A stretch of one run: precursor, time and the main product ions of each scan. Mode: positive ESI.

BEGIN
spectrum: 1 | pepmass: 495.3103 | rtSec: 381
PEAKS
81.0740:1
107.0902:1
131.0760:1
135.1192:1
149.0989:1
165.0952:3
179.0713:1
184.0772:5
301.2337:1
317.2491:1
327.1976:6
333.2418:3
342.1891:1
355.1867:2
393.2452:1
411.2522:14
412.2579:3
449.2517:1
461.2976:2
477.2915:1
493.3029:2
495.3097:100
END

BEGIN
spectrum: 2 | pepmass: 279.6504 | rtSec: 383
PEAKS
86.1017:12
95.0907:7
104.1115:45
112.9956:23
118.9249:11
125.0046:27
131.0066:24
136.9356:24
139.0356:9
149.0167:12
154.9465:21
162.9502:15
166.0668:8
172.9559:16
180.9605:22
184.0770:100
190.9675:11
198.9722:27
210.9705:14
216.9831:26
228.9820:13
240.1014:7
END

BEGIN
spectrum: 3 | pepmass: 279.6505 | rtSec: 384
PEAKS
81.0752:8
86.1016:16
104.1118:49
112.9953:20
118.9253:12
125.0035:33
131.0061:24
136.9347:22
139.0350:7
149.0168:20
154.9450:21
162.9508:14
172.9554:17
180.9607:26
184.0768:100
190.9664:11
192.9598:8
198.9715:29
210.9711:6
216.9808:28
228.9831:9
240.1016:8
END

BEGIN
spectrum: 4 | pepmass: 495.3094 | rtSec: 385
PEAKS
104.1122:1
130.0700:1
165.0934:2
179.0756:1
184.0765:3
188.1466:1
191.1048:1
222.1316:3
258.1208:1
327.1956:6
328.1982:1
335.2110:1
342.1811:1
355.1903:2
356.1922:1
411.2532:11
412.2535:3
477.3037:1
478.3086:1
493.2751:1
493.3120:1
495.3103:100
END

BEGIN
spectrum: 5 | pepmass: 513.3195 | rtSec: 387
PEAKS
184.0785:4
369.2016:5
449.2635:5
493.2892:9
510.2910:4
511.3038:95
513.3198:100
END

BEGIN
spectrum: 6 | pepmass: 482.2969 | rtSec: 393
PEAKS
131.0750:6
184.0784:7
201.1004:5
308.2968:93
309.3041:20
446.2865:26
446.7872:10
447.2953:8
463.2816:4
464.2808:6
479.2936:4
480.2845:5
482.2975:100
END

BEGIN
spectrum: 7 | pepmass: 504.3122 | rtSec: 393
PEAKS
104.1130:4
117.0951:4
131.0742:13
135.1218:4
159.1255:4
173.1376:5
181.0824:4
184.0771:10
185.1320:4
195.0081:9
201.1002:6
230.1228:5
313.2036:4
315.2353:4
468.3023:45
468.8021:25
469.2973:12
501.3092:14
502.2962:5
502.3332:7
502.3636:6
504.3120:100
END

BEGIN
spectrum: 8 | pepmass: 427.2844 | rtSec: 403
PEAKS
85.0337:12
95.0890:5
105.0766:4
109.1057:4
135.1200:5
144.1054:3
145.0658:5
149.0992:9
151.0797:7
159.1224:4
161.1331:4
165.0931:11
184.0753:5
215.1818:4
335.1898:3
337.2080:7
353.2007:5
355.2166:12
356.2214:4
424.3404:13
425.3509:8
427.2832:100
END

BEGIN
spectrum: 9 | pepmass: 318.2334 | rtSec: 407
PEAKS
81.0776:54
93.0750:51
95.0902:100
97.0698:62
97.1056:45
105.0739:48
111.1222:49
121.1038:59
128.9905:44
159.1264:45
161.1351:41
175.1524:50
179.1471:46
END

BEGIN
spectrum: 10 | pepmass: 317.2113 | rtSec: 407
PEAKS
81.0761:15
95.0899:13
109.1051:17
123.1217:17
137.0332:13
147.1251:14
165.0136:12
171.0385:12
239.0937:11
299.1651:11
317.2095:100
END

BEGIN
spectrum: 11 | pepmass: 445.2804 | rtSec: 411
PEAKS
107.0932:5
120.0863:5
121.1062:8
123.1214:7
133.0583:5
135.1189:7
165.0949:20
180.0780:6
181.0850:6
194.1074:6
201.1009:22
203.1111:6
205.1270:7
230.1197:8
231.0972:5
232.1371:5
262.9187:5
322.1667:8
409.2736:26
409.7716:15
425.3405:5
445.2806:100
END

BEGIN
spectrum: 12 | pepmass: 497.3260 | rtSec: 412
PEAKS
86.1026:2
104.1118:7
125.0045:2
184.0769:30
185.0805:1
313.2769:2
478.3351:1
495.3097:27
497.3257:100
END

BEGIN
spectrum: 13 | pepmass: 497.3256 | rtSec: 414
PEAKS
86.1021:1
104.1110:3
125.0040:1
184.0765:12
185.0791:1
313.2754:1
411.2517:1
479.3197:1
495.3109:10
497.3254:100
END

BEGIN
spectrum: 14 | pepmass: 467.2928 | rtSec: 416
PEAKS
93.0735:4
133.1076:4
147.1207:5
155.0161:9
189.1290:4
191.1049:4
292.3025:9
293.3027:9
310.3132:5
315.2316:5
337.2063:5
355.2162:7
438.2846:6
447.2949:4
465.3003:21
467.2933:100
END

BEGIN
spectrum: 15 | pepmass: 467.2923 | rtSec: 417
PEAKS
95.0901:6
98.9876:10
130.0548:5
149.1015:6
155.0140:22
161.1370:9
292.3039:17
337.2735:6
355.2153:8
389.2142:6
438.2854:6
447.2610:5
464.3147:5
465.2599:6
465.2994:32
467.2920:100
END

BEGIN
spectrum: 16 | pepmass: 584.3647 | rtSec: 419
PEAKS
103.0805:1
131.0741:11
132.0784:3
201.0988:2
223.1317:1
230.1203:5
259.1392:2
279.2392:1
327.1812:2
385.2286:1
443.2462:1
487.3170:1
517.3289:1
519.3333:3
548.3535:30
548.8560:18
549.3546:7
549.8563:3
581.3072:1
581.4294:3
582.4419:2
584.3658:100
END

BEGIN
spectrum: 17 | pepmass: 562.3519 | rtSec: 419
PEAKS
103.0795:2
131.0751:12
133.1047:2
146.0634:2
201.0958:3
217.2011:3
230.1208:3
235.2062:1
253.2207:2
259.1392:2
271.2289:1
320.1884:1
335.1929:3
367.3424:1
369.3562:2
491.2979:2
509.3085:1
526.3417:27
526.8419:18
527.3453:7
559.3085:2
562.3508:100
END

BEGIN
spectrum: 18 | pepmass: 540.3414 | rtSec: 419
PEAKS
103.0783:2
117.0961:2
131.0744:13
147.1180:2
159.1213:3
194.1133:2
201.0985:4
223.1322:2
230.1206:2
242.2873:3
288.1576:1
451.2793:2
469.2892:2
504.3282:21
504.8281:20
505.3292:4
505.8361:2
537.3350:2
540.3387:100
END

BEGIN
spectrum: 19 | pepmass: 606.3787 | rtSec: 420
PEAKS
85.0675:2
103.0814:3
131.0734:8
133.0878:2
142.9424:4
201.1019:2
230.1218:4
259.1480:2
319.2277:2
327.1877:3
337.2329:2
355.2169:2
539.2703:2
557.2690:2
570.3665:19
570.8729:11
571.3724:3
603.3653:3
603.4114:4
604.3409:2
604.4037:3
606.3789:100
END

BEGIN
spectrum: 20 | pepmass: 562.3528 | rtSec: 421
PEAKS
103.0788:3
131.0732:12
132.0781:2
146.0622:1
147.1190:2
161.1362:2
175.1362:2
201.0950:3
230.1260:2
259.1405:2
333.1937:1
335.1885:1
355.2199:1
491.3109:2
497.8399:1
526.3437:24
526.8428:18
527.3483:6
527.8458:2
559.3022:2
559.3397:2
562.3522:100
END

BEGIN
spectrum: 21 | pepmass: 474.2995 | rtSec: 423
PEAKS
81.0746:5
131.0753:4
135.1196:5
139.0258:4
159.1215:3
161.1387:4
165.0949:26
180.0772:4
194.1122:5
201.1031:6
203.1095:4
205.1269:6
219.1422:3
230.1235:7
231.1428:4
259.1388:3
438.2888:39
438.7908:22
439.2942:4
439.7926:3
471.2457:6
474.3014:100
END

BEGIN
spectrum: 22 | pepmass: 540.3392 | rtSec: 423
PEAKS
103.0439:1
103.0812:1
117.0967:1
131.0745:3
162.9106:1
181.0853:2
194.1103:1
259.1373:1
303.1479:2
331.2135:1
415.2534:1
419.2326:1
451.2712:1
497.3654:1
504.3315:12
504.8321:6
505.3292:2
505.8298:1
511.3371:2
512.3403:1
537.3750:1
540.3395:100
END

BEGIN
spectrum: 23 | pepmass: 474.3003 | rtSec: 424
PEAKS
93.0736:2
107.0901:5
109.1069:3
134.9855:2
139.0276:2
145.0736:2
147.1223:4
165.0947:23
180.0792:3
201.0994:3
203.1069:2
205.1261:5
230.1220:6
231.1438:3
259.1421:3
433.2660:2
438.2888:33
438.7922:27
439.2924:7
451.2721:2
471.2593:4
474.3008:100
END

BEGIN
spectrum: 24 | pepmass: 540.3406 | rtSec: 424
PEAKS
115.0823:1
117.0949:3
131.0774:1
194.1110:1
201.1012:2
209.0988:1
219.0322:1
230.1202:1
231.1285:1
303.1378:1
361.1827:2
419.2315:2
477.2640:1
498.3606:1
504.3327:9
504.8241:2
505.3261:3
511.3438:2
511.8451:1
537.3336:1
540.3394:100
END

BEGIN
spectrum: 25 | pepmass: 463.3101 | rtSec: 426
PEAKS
103.0791:7
109.1059:8
119.0899:5
131.0746:29
132.0785:5
135.1195:6
151.0795:100
165.0958:14
169.0330:5
177.0948:9
191.1123:10
203.1120:6
205.1275:7
217.1286:6
292.3083:7
345.1916:7
389.2566:5
403.2354:6
415.2550:10
433.2648:19
451.2760:36
461.2739:5
END

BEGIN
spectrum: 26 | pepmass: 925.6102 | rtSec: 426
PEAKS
131.0744:4
922.0109:89
923.0133:25
924.0187:4
925.6091:100
END

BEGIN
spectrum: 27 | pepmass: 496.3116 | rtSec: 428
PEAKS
104.1112:1
109.1050:1
117.0953:1
124.0448:2
131.0742:1
155.0126:4
165.0949:2
175.1387:1
177.0712:1
184.0777:3
339.2160:1
389.2342:2
460.3023:3
460.7956:2
467.3150:4
467.8099:2
468.3085:1
477.3068:1
479.3073:1
493.2940:3
494.2934:3
496.3135:100
END

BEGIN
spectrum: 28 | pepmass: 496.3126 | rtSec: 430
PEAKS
124.0440:1
155.0135:2
165.0943:2
175.1339:1
184.0768:1
331.1735:1
389.2165:1
460.2946:1
460.8078:2
467.3114:2
467.8052:1
468.3156:1
477.2992:2
493.2905:3
494.2918:1
494.3629:1
496.3130:100
END

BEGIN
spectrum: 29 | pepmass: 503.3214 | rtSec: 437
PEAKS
131.0739:6
201.0981:2
230.1187:2
467.3108:40
467.8127:25
468.3143:8
468.8152:3
500.3398:3
500.3795:3
501.3499:10
503.3217:100
END

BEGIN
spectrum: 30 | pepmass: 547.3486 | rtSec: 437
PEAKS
103.0438:1
117.0978:1
131.0731:1
157.1073:1
175.1361:1
184.0750:1
313.1998:1
317.1594:1
375.1997:1
389.2584:1
433.2435:2
487.2804:2
488.2836:1
491.2878:1
508.3613:1
511.3394:3
511.8351:1
512.3461:1
518.3481:2
518.8478:1
545.3556:1
547.3482:100
END

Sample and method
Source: Mus musculus
MS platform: impact
Run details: time: day 0 post-infection; health: Chagas disease (infected); extract: 50% methanol; infection phase: pre; method: LC-MS C18 positive ESI, maXis Impact; material: feces; latitude and longitude as deposited: 32.84 N, 117.26 W; treatment: Trypanosoma cruzi infection (CL+Luc)
Repository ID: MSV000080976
